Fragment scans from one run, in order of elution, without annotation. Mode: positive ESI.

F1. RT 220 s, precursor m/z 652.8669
msms = {409.202: 100, 583.323: 71, 508.273: 70, 169.112: 58, 381.206: 58, 455.261: 52, 342.172: 49, 310.129: 42, 116.043: 41, 584.326: 27, 410.205: 26, 227.087: 25, 480.278: 23, 245.106: 22, 509.277: 22, 226.102: 20, 197.110: 19, 427.264: 19, 607.345: 17, 456.264: 17, 292.118: 16, 472.289: 16}

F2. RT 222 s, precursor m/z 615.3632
msms = {342.172: 100, 116.043: 97, 583.323: 89, 455.261: 74, 227.086: 56, 120.053: 47, 245.114: 41, 226.102: 40, 211.126: 39, 183.129: 38, 427.265: 37, 70.031: 36, 584.325: 35, 217.117: 33, 86.064: 32, 195.093: 32, 169.112: 29, 197.109: 29, 308.185: 28, 472.288: 26, 456.261: 26, 343.175: 25}

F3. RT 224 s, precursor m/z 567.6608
msms = {169.112: 100, 338.125: 41, 437.198: 35, 86.065: 30, 231.154: 30, 197.110: 26, 409.201: 26, 70.030: 22, 510.800: 19, 118.059: 15, 183.129: 15, 511.300: 12, 170.114: 11, 241.066: 11, 404.719: 10, 211.125: 9, 550.287: 8, 438.202: 8, 195.057: 8, 339.129: 8, 388.735: 7, 213.069: 7}

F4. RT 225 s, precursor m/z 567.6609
msms = {169.112: 100, 338.126: 42, 437.197: 35, 86.065: 33, 197.110: 30, 409.202: 29, 231.154: 29, 70.031: 24, 510.799: 19, 118.059: 17, 183.129: 17, 511.301: 12, 241.067: 10, 170.114: 9, 404.720: 9, 339.130: 8, 410.205: 8, 438.202: 8, 211.128: 7, 496.801: 7, 461.267: 7, 550.288: 7}

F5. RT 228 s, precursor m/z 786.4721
msms = {231.154: 100, 441.302: 61, 211.126: 58, 183.129: 49, 86.065: 46, 393.243: 45, 478.261: 41, 421.238: 37, 566.318: 28, 324.218: 28, 614.845: 27, 280.153: 26, 566.819: 24, 615.346: 22, 671.889: 20, 552.320: 19, 442.305: 19, 671.389: 18, 552.821: 17, 70.031: 17, 308.149: 17, 232.157: 16}

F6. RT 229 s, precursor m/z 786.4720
msms = {231.154: 100, 183.129: 57, 211.126: 54, 86.065: 49, 441.302: 44, 393.243: 43, 478.262: 43, 421.239: 29, 566.317: 29, 324.217: 27, 280.153: 26, 70.031: 25, 614.844: 23, 189.067: 22, 552.317: 22, 615.343: 21, 566.819: 20, 442.307: 19, 671.889: 18, 308.150: 17, 360.184: 17, 232.158: 17}

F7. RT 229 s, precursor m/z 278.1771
msms = {191.066: 100, 218.092: 75, 233.116: 64, 117.042: 63, 205.082: 55, 105.041: 51, 91.023: 47, 203.067: 41, 155.062: 41, 179.065: 39, 178.057: 36, 278.176: 35, 204.074: 35, 192.071: 31, 129.044: 25, 193.080: 19, 217.086: 14, 234.119: 13, 115.026: 12, 251.066: 11, 141.045: 10, 206.086: 8}

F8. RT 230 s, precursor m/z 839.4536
msms = {508.273: 100, 409.202: 98, 583.323: 58, 607.344: 38, 381.206: 37, 489.233: 35, 509.276: 31, 169.112: 30, 227.087: 27, 480.278: 24, 410.205: 24, 310.129: 22, 584.326: 21, 263.126: 20, 455.262: 17, 340.177: 16, 608.348: 16, 342.172: 12, 809.421: 12, 360.183: 11, 296.186: 10, 490.240: 9}

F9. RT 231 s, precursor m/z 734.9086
msms = {189.067: 100, 86.065: 12, 227.086: 11, 583.323: 10, 263.126: 10, 190.071: 9, 680.400: 8, 86.028: 7, 120.054: 6, 70.031: 6, 171.056: 6, 652.404: 5, 584.327: 5, 601.337: 5, 573.340: 5, 567.313: 5, 169.112: 4, 681.402: 4, 455.262: 4, 132.040: 4, 342.172: 4, 199.089: 4}

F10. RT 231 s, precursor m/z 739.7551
msms = {189.067: 100, 583.323: 55, 263.127: 45, 227.086: 38, 86.065: 35, 455.261: 30, 199.089: 27, 342.171: 26, 70.031: 26, 120.054: 22, 229.139: 22, 150.033: 22, 183.130: 21, 584.326: 20, 718.359: 19, 489.243: 18, 169.113: 17, 211.126: 15, 718.865: 14, 340.179: 13, 171.054: 13, 72.047: 12}

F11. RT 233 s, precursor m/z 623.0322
msms = {540.004: 100, 623.031: 81, 477.985: 40, 558.015: 35, 189.067: 30, 475.989: 24, 393.964: 23, 455.983: 19, 413.971: 17, 415.965: 15, 331.943: 12, 541.007: 10, 171.055: 8, 351.952: 8, 86.029: 7, 289.931: 7, 457.977: 6, 86.065: 5, 395.960: 5, 318.134: 5, 290.914: 5, 333.939: 5}

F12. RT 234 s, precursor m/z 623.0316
msms = {540.004: 100, 623.031: 78, 477.986: 38, 558.015: 35, 475.990: 25, 393.963: 24, 455.983: 22, 189.067: 17, 413.971: 16, 415.966: 14, 331.943: 12, 351.951: 10, 289.931: 9, 541.005: 9, 457.978: 6, 329.948: 6, 171.056: 6, 373.958: 6, 353.947: 6, 86.064: 5, 86.029: 5, 311.935: 5}

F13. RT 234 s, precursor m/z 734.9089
msms = {189.067: 100, 86.065: 18, 120.053: 13, 171.055: 12, 263.124: 11, 190.071: 10, 86.029: 10, 70.031: 9, 155.058: 9, 229.139: 7, 680.393: 7, 129.076: 7, 171.092: 6, 183.130: 6, 583.322: 6, 718.364: 6, 652.404: 6, 573.334: 6, 227.085: 5, 132.040: 5, 143.094: 5, 127.060: 5}

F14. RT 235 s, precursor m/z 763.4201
msms = {189.067: 100, 360.181: 12, 263.124: 10, 86.065: 10, 120.054: 10, 86.028: 9, 229.137: 8, 70.031: 8, 190.071: 7, 171.055: 6, 601.335: 5, 183.129: 5, 129.076: 5, 737.424: 5, 227.086: 5, 573.342: 4, 567.316: 4, 127.061: 4, 169.112: 4, 488.249: 4, 361.184: 4, 226.101: 4}

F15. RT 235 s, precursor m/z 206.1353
msms = {105.041: 100, 103.025: 18, 79.021: 11, 106.045: 4}

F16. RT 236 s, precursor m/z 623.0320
msms = {540.004: 100, 623.031: 82, 477.985: 40, 558.016: 31, 475.989: 24, 393.963: 23, 455.983: 19, 413.970: 15, 415.966: 14, 331.943: 13, 541.006: 10, 189.067: 10, 351.951: 9, 289.931: 8, 457.979: 5, 395.959: 5, 353.947: 5, 290.916: 4, 291.928: 4, 287.935: 4, 171.055: 4, 478.982: 4}

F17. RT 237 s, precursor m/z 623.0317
msms = {540.004: 100, 623.031: 74, 189.067: 39, 477.985: 39, 558.014: 33, 393.963: 28, 475.989: 24, 455.982: 23, 413.970: 16, 331.944: 15, 415.966: 13, 541.009: 9, 351.953: 9, 86.028: 8, 289.930: 8, 171.055: 7, 457.978: 6, 86.064: 6, 143.093: 5, 353.946: 5, 333.940: 5, 373.954: 5}

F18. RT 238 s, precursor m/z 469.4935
msms = {129.076: 100, 120.054: 86, 263.124: 83, 84.049: 65, 70.031: 56, 136.051: 56, 226.138: 54, 231.109: 52, 110.042: 50, 217.116: 39, 169.110: 30, 254.134: 26, 115.058: 25, 266.147: 24, 245.115: 22, 264.127: 22, 389.211: 21, 166.064: 19, 181.074: 19, 84.013: 16, 86.065: 16, 327.661: 14}

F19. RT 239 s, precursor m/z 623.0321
msms = {540.004: 100, 623.031: 71, 477.985: 40, 558.014: 35, 393.963: 24, 475.990: 23, 455.982: 21, 413.970: 16, 189.067: 15, 415.967: 14, 331.944: 13, 351.951: 11, 541.004: 8, 457.978: 7, 289.930: 7, 273.122: 6, 290.916: 6, 183.129: 6, 395.961: 5, 287.934: 5, 329.948: 5, 125.965: 4}

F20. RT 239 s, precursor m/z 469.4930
msms = {263.124: 100, 129.076: 80, 136.050: 72, 226.138: 60, 110.043: 56, 70.031: 53, 120.054: 48, 84.049: 45, 217.117: 41, 169.112: 38, 231.107: 33, 266.147: 32, 166.064: 25, 264.128: 24, 197.109: 23, 377.186: 19, 326.158: 19, 84.012: 18, 115.060: 17, 371.200: 17, 181.075: 15, 254.137: 14}

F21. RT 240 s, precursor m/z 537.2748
msms = {263.124: 100, 120.054: 57, 129.076: 51, 169.111: 50, 226.138: 48, 70.031: 37, 264.128: 30, 84.048: 27, 136.051: 26, 535.320: 25, 197.111: 24, 155.056: 21, 171.055: 20, 184.053: 19, 240.119: 19, 389.179: 19, 245.114: 17, 217.115: 16, 209.073: 16, 173.062: 15, 86.064: 14, 489.234: 14}

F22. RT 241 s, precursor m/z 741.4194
msms = {283.095: 100, 380.153: 88, 255.098: 51, 381.156: 26, 284.098: 19, 493.242: 18, 227.100: 11, 256.101: 9, 494.243: 7, 465.246: 7, 211.126: 6, 86.065: 5, 231.154: 4, 129.077: 4, 183.130: 4, 263.123: 3, 189.066: 3, 382.156: 3, 127.061: 3, 171.055: 3, 70.031: 3, 606.328: 3}

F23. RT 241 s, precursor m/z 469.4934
msms = {129.076: 100, 70.031: 86, 263.125: 83, 120.054: 69, 231.107: 57, 136.050: 55, 84.049: 53, 226.137: 51, 266.147: 49, 217.116: 40, 169.111: 40, 110.042: 39, 102.025: 31, 254.137: 31, 389.213: 25, 115.059: 19, 84.013: 18, 361.217: 18, 249.119: 17, 197.106: 17, 417.208: 17, 264.127: 16}

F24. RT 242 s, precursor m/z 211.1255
msms = {169.054: 100, 154.051: 79, 70.031: 66, 193.057: 65, 98.031: 59, 211.126: 53, 138.103: 44, 183.128: 37, 114.065: 22, 86.064: 18, 167.041: 13, 155.130: 12, 153.042: 10, 126.053: 9, 72.010: 9, 170.061: 9, 166.098: 8, 168.043: 7, 111.999: 7, 122.997: 7, 194.096: 6, 140.023: 6}

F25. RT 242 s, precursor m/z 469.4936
msms = {263.125: 100, 129.077: 76, 70.030: 59, 110.043: 58, 226.138: 52, 84.049: 44, 231.108: 43, 120.053: 41, 136.051: 38, 169.114: 32, 217.116: 31, 266.149: 29, 166.065: 27, 254.136: 22, 115.058: 20, 326.164: 20, 84.013: 19, 264.127: 18, 102.026: 16, 233.113: 14, 155.067: 14, 245.112: 14}

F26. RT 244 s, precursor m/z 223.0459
msms = {208.993: 100, 207.014: 48, 190.981: 48, 169.013: 16, 209.996: 13, 151.003: 10, 191.983: 10, 210.989: 9, 198.970: 8, 192.972: 7, 148.997: 7, 100.961: 7, 130.038: 6, 165.000: 5, 98.948: 5, 198.938: 5, 216.966: 5}

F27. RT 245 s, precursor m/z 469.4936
msms = {263.125: 100, 129.076: 91, 120.054: 76, 70.030: 74, 136.050: 67, 226.138: 62, 84.049: 60, 110.043: 52, 217.116: 40, 231.107: 38, 266.148: 35, 102.026: 33, 264.127: 30, 169.111: 30, 254.138: 29, 115.058: 27, 197.112: 24, 211.127: 24, 175.088: 20, 371.200: 19, 84.012: 19, 395.201: 17}

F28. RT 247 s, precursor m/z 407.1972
msms = {407.197: 100, 351.134: 14, 263.067: 9, 129.076: 6, 120.054: 5, 405.252: 5, 352.137: 4, 110.043: 3, 197.110: 3, 309.074: 2, 264.077: 2, 389.213: 2, 70.031: 2, 164.962: 2, 127.061: 2, 84.049: 2, 103.026: 2, 211.124: 2, 136.050: 2, 350.123: 2, 226.134: 2, 369.178: 2}

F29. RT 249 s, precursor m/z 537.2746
msms = {263.125: 100, 129.077: 41, 70.031: 39, 184.054: 36, 169.111: 29, 535.325: 28, 226.138: 27, 84.049: 25, 264.127: 21, 155.059: 21, 389.180: 20, 136.050: 20, 120.054: 20, 171.054: 19, 326.160: 19, 229.138: 16, 143.093: 15, 195.094: 15, 127.059: 13, 197.109: 13, 217.116: 13, 102.026: 13}

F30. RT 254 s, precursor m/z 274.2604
msms = {274.261: 100, 88.044: 22, 256.251: 20, 106.057: 11, 130.976: 10, 148.992: 7, 218.092: 5, 120.054: 5, 230.233: 5, 70.029: 5, 84.049: 4, 110.042: 4, 247.071: 4, 102.064: 4}

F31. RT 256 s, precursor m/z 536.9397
msms = {263.126: 100, 129.076: 60, 169.111: 44, 226.138: 40, 70.030: 34, 136.049: 30, 535.321: 27, 264.127: 22, 120.054: 21, 115.057: 20, 184.052: 20, 326.162: 18, 391.198: 18, 155.060: 17, 389.177: 16, 217.117: 15, 84.049: 14, 197.108: 14, 86.065: 13, 181.077: 13, 171.056: 11, 310.167: 10}

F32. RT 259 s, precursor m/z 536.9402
msms = {263.125: 100, 129.076: 64, 70.031: 52, 120.054: 42, 169.111: 36, 226.138: 35, 535.324: 34, 84.048: 26, 197.110: 26, 217.116: 25, 184.054: 23, 245.116: 21, 264.129: 20, 110.042: 20, 227.087: 18, 535.286: 17, 389.178: 16, 240.118: 15, 326.162: 15, 127.059: 15, 369.181: 13, 102.025: 12}

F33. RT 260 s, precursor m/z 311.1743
msms = {209.099: 100, 153.031: 29, 191.087: 13, 237.095: 13, 111.016: 11, 210.101: 9, 181.102: 5, 163.090: 5, 125.034: 4, 149.073: 4, 107.020: 4, 163.016: 3, 154.035: 3, 137.071: 3, 108.999: 3, 107.056: 3, 135.020: 3, 95.057: 3, 181.028: 2, 165.068: 2, 97.034: 2, 249.087: 2}

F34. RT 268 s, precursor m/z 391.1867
msms = {391.186: 100, 374.183: 95, 359.159: 52, 211.060: 33, 375.188: 24, 335.121: 21, 360.162: 14, 318.118: 11, 227.057: 8, 154.993: 7, 376.183: 6, 336.124: 5, 303.094: 4, 195.064: 4, 195.030: 3, 212.067: 3, 165.069: 3, 319.123: 3, 147.056: 3, 181.047: 3, 210.052: 2, 170.989: 2}

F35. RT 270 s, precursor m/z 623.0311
msms = {540.003: 100, 623.031: 76, 558.015: 35, 477.985: 34, 393.963: 26, 475.991: 24, 455.983: 22, 413.970: 16, 331.943: 15, 415.967: 14, 351.950: 11, 541.007: 9, 457.978: 8, 289.931: 8, 287.934: 7, 353.946: 6, 291.926: 6, 290.914: 5, 373.955: 5, 333.939: 5, 125.965: 5, 395.960: 5}

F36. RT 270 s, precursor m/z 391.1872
msms = {374.183: 100, 391.187: 85, 359.159: 54, 211.061: 30, 375.188: 30, 360.162: 17, 335.123: 14, 227.057: 11, 318.118: 10, 195.066: 8, 154.994: 7, 179.037: 6, 389.212: 6, 303.096: 5, 212.064: 5, 336.123: 5, 166.999: 4, 209.044: 4, 361.158: 4, 109.074: 4, 319.120: 4, 153.012: 4}

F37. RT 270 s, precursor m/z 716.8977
msms = {247.058: 100, 176.016: 66, 129.077: 52, 86.064: 48, 201.105: 34, 433.134: 33, 189.068: 24, 318.100: 22, 286.127: 19, 171.054: 18, 229.103: 18, 199.161: 17, 120.054: 16, 219.062: 16, 248.063: 15, 244.113: 14, 70.030: 14, 714.389: 13, 229.049: 13, 155.058: 13, 263.128: 12, 178.012: 12}

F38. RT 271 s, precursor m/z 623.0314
msms = {540.003: 100, 623.032: 80, 477.985: 38, 558.015: 36, 393.964: 26, 475.990: 24, 455.981: 23, 413.971: 17, 415.965: 15, 331.945: 14, 541.006: 12, 351.951: 12, 289.929: 9, 457.978: 8, 353.947: 6, 269.923: 6, 373.956: 5, 287.934: 5, 333.942: 5, 395.959: 5, 391.968: 5, 329.948: 4}

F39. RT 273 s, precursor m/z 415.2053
msms = {119.058: 100, 135.055: 15, 107.057: 11, 120.062: 10, 91.024: 5, 133.039: 3}

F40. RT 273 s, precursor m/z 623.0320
msms = {540.004: 100, 623.032: 81, 477.985: 41, 558.015: 36, 393.963: 23, 455.982: 21, 475.989: 20, 413.971: 17, 415.966: 14, 331.944: 14, 541.008: 10, 351.952: 10, 289.931: 7, 457.978: 7, 353.947: 7, 395.959: 5, 287.934: 5, 333.938: 4, 119.058: 4, 373.954: 4, 329.948: 4, 269.923: 4}

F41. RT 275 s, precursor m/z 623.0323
msms = {540.004: 100, 623.032: 90, 477.985: 40, 558.016: 35, 475.990: 25, 393.965: 23, 455.983: 23, 413.971: 19, 415.966: 15, 331.943: 13, 541.006: 10, 351.952: 9, 457.979: 8, 289.930: 7, 373.955: 6, 395.959: 5, 287.934: 5, 291.926: 5, 329.949: 5, 333.940: 5, 353.948: 4, 478.984: 4}

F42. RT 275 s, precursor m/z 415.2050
msms = {119.059: 100, 107.057: 14, 120.060: 13, 135.056: 9, 207.056: 6, 413.284: 6, 91.023: 6, 129.078: 6, 375.192: 5, 70.031: 5, 226.136: 5, 84.997: 4, 268.120: 4, 343.161: 4, 130.975: 3, 341.167: 3, 110.044: 3, 172.093: 3, 187.009: 3}

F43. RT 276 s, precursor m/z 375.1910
msms = {358.187: 100, 375.190: 89, 343.164: 73, 359.191: 26, 344.167: 19, 211.061: 19, 319.126: 11, 179.032: 10, 302.122: 8, 360.188: 6, 195.064: 5, 154.993: 5, 345.164: 4, 287.098: 4, 212.065: 3, 315.131: 3, 138.996: 3, 126.995: 2, 194.057: 2, 320.129: 2}

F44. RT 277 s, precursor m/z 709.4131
msms = {335.210: 100, 337.224: 28, 336.214: 21, 397.172: 5, 375.194: 5, 338.232: 4, 129.075: 2}

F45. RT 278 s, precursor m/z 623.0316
msms = {540.003: 100, 623.031: 80, 477.985: 39, 558.016: 33, 393.964: 25, 475.989: 25, 455.982: 21, 415.966: 16, 413.971: 16, 331.944: 13, 541.006: 10, 351.950: 10, 289.930: 6, 457.978: 5, 373.956: 5, 290.915: 5, 329.948: 5, 291.927: 5, 287.935: 5, 352.936: 4, 349.955: 4, 353.946: 4}

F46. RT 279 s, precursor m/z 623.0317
msms = {540.005: 100, 623.032: 76, 477.986: 43, 558.015: 38, 475.989: 27, 393.963: 25, 455.983: 21, 413.971: 16, 415.965: 14, 331.945: 14, 351.952: 9, 541.004: 9, 289.931: 9, 457.978: 7, 287.935: 7, 373.956: 6, 269.923: 5, 353.946: 5, 329.947: 5, 291.926: 5, 478.986: 4, 290.916: 4}

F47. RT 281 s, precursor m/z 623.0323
msms = {540.004: 100, 623.032: 76, 477.985: 39, 558.015: 35, 393.964: 25, 475.989: 24, 455.982: 18, 413.971: 16, 415.966: 15, 331.944: 13, 351.951: 9, 289.930: 8, 541.007: 7, 457.980: 7, 125.966: 6, 395.960: 5, 287.934: 5, 290.914: 5, 373.957: 5, 329.950: 5, 333.939: 4, 309.941: 4}

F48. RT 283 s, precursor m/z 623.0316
msms = {540.005: 100, 623.032: 77, 477.985: 43, 558.015: 34, 393.965: 29, 475.990: 24, 455.983: 20, 413.970: 18, 415.967: 15, 331.944: 14, 541.006: 9, 351.951: 8, 289.931: 8, 457.980: 8, 287.934: 6, 291.926: 5, 373.957: 5, 329.948: 5, 311.936: 5, 353.948: 5, 269.924: 5, 333.940: 4}

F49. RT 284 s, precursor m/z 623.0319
msms = {540.003: 100, 623.031: 75, 477.986: 41, 558.015: 34, 393.964: 26, 475.989: 26, 455.983: 22, 413.969: 17, 331.943: 16, 415.966: 14, 351.951: 11, 289.932: 9, 541.008: 7, 269.924: 6, 457.979: 6, 373.958: 6, 395.958: 6, 125.965: 6, 290.915: 5, 353.948: 5, 329.949: 5, 311.937: 5}

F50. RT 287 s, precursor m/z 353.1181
msms = {297.089: 100, 279.079: 29, 261.066: 16, 298.093: 10, 280.081: 9, 315.099: 9, 130.974: 7, 316.098: 5, 84.050: 5, 148.988: 4, 164.962: 3, 218.999: 3, 217.997: 3, 299.087: 3, 223.034: 3, 262.069: 3, 351.195: 3}

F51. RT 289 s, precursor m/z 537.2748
msms = {461.183: 100, 479.194: 47, 462.184: 21, 263.125: 14, 443.175: 10, 129.077: 10, 423.163: 9, 480.202: 6, 463.183: 5, 226.139: 5, 240.118: 5, 405.158: 4, 169.112: 4, 84.048: 4, 481.199: 4, 120.052: 4, 181.080: 4, 406.161: 3, 444.176: 3, 70.030: 3, 245.111: 3, 227.087: 3}

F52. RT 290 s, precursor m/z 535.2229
msms = {461.183: 100, 479.195: 39, 462.183: 29, 423.167: 25, 533.374: 22, 480.198: 13, 405.154: 13, 443.174: 12, 226.139: 11, 129.077: 11, 263.124: 10, 424.169: 9, 70.031: 8, 130.975: 8, 532.367: 7, 171.053: 6, 406.156: 6, 463.179: 6, 84.049: 5, 169.111: 5, 229.139: 5, 127.062: 5}

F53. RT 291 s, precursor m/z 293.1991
msms = {151.088: 100, 95.018: 19, 81.001: 10, 165.107: 6, 130.975: 6, 107.057: 5, 149.072: 5, 117.042: 4, 148.988: 4, 93.039: 4, 81.040: 4, 79.019: 4, 105.040: 4, 107.022: 4, 179.121: 3, 109.072: 3, 141.065: 3, 175.081: 3, 131.057: 3, 147.057: 3, 249.114: 3, 145.079: 3}

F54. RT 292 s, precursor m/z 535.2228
msms = {461.185: 100, 479.196: 59, 533.377: 50, 423.169: 37, 129.078: 36, 405.152: 26, 263.126: 25, 462.187: 24, 70.030: 21, 169.113: 20, 463.186: 18, 443.169: 16, 226.138: 16, 385.148: 16, 389.210: 15, 532.372: 15, 110.044: 14, 84.048: 13, 171.054: 12, 120.051: 12, 371.171: 12, 181.075: 12}

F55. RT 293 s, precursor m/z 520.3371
msms = {184.053: 100, 104.077: 21, 520.340: 11, 185.056: 8, 86.065: 6, 124.972: 5, 517.377: 4, 105.082: 4, 110.042: 3, 148.986: 3, 502.322: 3, 120.055: 2, 129.079: 2, 258.094: 2, 70.030: 2, 503.331: 2}

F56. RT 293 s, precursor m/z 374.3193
msms = {255.218: 100, 256.221: 15, 130.976: 13, 167.001: 8, 343.159: 7, 223.029: 5, 71.052: 4, 148.988: 4, 120.054: 3, 358.188: 3, 86.064: 3, 374.318: 3}

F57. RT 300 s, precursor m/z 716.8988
msms = {247.059: 100, 176.017: 98, 201.104: 53, 433.133: 52, 129.076: 44, 219.065: 32, 86.065: 30, 318.099: 29, 286.127: 27, 369.131: 23, 229.101: 20, 300.145: 20, 258.094: 19, 434.134: 19, 415.131: 17, 187.123: 17, 189.066: 15, 546.219: 15, 148.019: 15, 199.162: 14, 528.214: 13, 518.224: 12}

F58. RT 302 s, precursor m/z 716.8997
msms = {176.016: 100, 247.059: 71, 86.065: 51, 415.122: 32, 201.103: 31, 129.076: 31, 318.101: 31, 284.147: 24, 229.102: 23, 433.135: 23, 286.127: 20, 219.062: 17, 199.163: 17, 369.133: 16, 187.125: 15, 143.057: 14, 248.064: 13, 189.067: 13, 258.094: 13, 342.191: 12, 243.131: 12, 385.200: 11}

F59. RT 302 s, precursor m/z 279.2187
msms = {224.111: 100, 95.056: 45, 81.037: 29, 195.071: 20, 93.039: 17, 150.069: 12, 67.019: 12, 109.074: 12, 107.057: 11, 152.083: 10, 135.091: 9, 136.087: 8, 119.058: 8, 173.109: 8, 145.077: 7, 225.112: 7, 91.022: 6, 131.061: 6, 121.074: 6, 133.077: 6, 148.988: 5, 166.999: 5}

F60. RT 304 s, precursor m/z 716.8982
msms = {176.016: 100, 247.058: 94, 201.104: 55, 86.065: 46, 219.063: 41, 318.101: 40, 129.076: 38, 433.133: 35, 229.100: 33, 286.127: 22, 415.121: 20, 243.127: 16, 385.200: 16, 226.103: 15, 248.065: 15, 187.125: 15, 369.143: 15, 284.146: 15, 258.092: 14, 300.142: 12, 189.071: 12, 177.020: 11}

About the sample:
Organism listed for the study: Skin microbe isolates
Acquired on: impact HD
Study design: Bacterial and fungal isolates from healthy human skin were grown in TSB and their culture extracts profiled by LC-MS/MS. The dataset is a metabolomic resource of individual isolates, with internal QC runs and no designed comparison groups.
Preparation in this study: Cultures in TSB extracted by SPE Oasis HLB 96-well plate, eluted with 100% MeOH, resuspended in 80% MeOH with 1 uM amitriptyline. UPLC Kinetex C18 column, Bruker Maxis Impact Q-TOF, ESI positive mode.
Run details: material: culture extract of skin isolate; medium: TSB; setting: human skin isolate; extract: SPE HLB, 100% MeOH elution
Dataset: Human Skin Microbiome Isolates
